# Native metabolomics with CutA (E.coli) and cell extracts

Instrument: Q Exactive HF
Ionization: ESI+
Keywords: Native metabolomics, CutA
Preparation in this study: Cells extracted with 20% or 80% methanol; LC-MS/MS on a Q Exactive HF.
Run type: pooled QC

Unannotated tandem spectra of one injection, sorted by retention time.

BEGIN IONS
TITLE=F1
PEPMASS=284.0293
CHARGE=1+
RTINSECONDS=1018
73.047 23
91.058 62
93.055 19
108.118 19
163.039 18
242.259 19
269.976 76
269.998 100
END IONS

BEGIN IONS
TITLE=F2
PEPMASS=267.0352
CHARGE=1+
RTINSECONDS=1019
73.047 50
91.058 100
221.904 9
221.928 10
223.854 6
225.043 7
226.126 5
229.001 28
251.007 5
252.983 21
265.018 8
267.035 14
END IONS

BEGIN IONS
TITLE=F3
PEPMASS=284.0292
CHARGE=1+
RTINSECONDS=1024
70.063 17
91.057 52
251.888 16
268.020 23
268.999 21
269.976 100
269.998 91
END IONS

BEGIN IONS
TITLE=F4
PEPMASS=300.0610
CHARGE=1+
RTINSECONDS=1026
132.884 16
269.997 36
284.048 19
286.028 100
300.060 21
END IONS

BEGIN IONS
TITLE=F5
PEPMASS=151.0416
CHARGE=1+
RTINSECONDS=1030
81.070 54
93.055 36
93.070 35
95.086 49
105.070 49
107.086 81
109.065 98
109.102 66
123.080 42
142.088 31
151.041 100
END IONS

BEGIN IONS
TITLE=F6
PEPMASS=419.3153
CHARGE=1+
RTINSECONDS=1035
57.071 45
64.058 4
71.086 100
78.062 4
85.102 46
149.023 88
222.972 8
222.993 10
303.326 6
END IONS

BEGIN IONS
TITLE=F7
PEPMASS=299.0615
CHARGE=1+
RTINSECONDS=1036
73.047 14
91.058 25
93.055 5
213.009 3
218.756 3
221.281 7
227.040 8
267.018 4
268.996 37
276.329 3
283.050 20
284.031 4
285.028 100
299.062 8
END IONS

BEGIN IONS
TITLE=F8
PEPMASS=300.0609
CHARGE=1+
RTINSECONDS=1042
73.047 15
91.058 19
102.015 12
104.985 11
225.798 15
241.795 12
269.996 41
284.049 18
286.028 100
END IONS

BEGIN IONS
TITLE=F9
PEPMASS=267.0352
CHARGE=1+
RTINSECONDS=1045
73.047 60
91.058 100
155.990 6
227.022 10
229.002 31
252.983 25
265.021 15
267.032 10
END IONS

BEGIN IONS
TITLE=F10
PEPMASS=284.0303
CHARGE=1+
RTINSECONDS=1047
73.047 20
78.049 17
91.058 43
93.055 23
118.950 18
228.039 23
268.021 21
269.977 100
269.999 89
END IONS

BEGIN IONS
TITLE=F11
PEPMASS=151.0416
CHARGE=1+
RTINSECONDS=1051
81.071 60
93.054 57
93.070 39
95.085 31
105.070 36
107.086 87
109.065 98
109.101 67
133.101 44
151.041 100
END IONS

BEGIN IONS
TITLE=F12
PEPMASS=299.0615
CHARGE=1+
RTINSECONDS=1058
67.097 2
70.919 2
73.047 15
75.044 3
91.058 25
93.055 6
225.043 4
227.040 10
267.019 7
267.999 3
268.997 35
283.050 17
285.028 100
299.063 6
END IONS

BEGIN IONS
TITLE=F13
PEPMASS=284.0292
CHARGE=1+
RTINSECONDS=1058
73.047 41
91.058 56
93.055 24
199.819 19
269.975 97
269.998 100
END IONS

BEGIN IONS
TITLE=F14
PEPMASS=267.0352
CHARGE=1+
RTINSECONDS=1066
73.047 51
91.058 100
221.920 10
225.043 9
227.022 15
229.001 29
247.011 5
252.983 24
265.019 13
267.033 11
END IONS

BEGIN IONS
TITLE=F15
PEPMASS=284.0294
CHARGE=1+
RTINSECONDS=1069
73.047 30
91.058 36
187.189 19
225.819 28
269.976 100
269.999 95
END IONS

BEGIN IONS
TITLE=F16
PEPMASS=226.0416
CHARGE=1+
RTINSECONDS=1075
103.947 12
116.051 11
120.056 14
135.111 11
226.043 100
END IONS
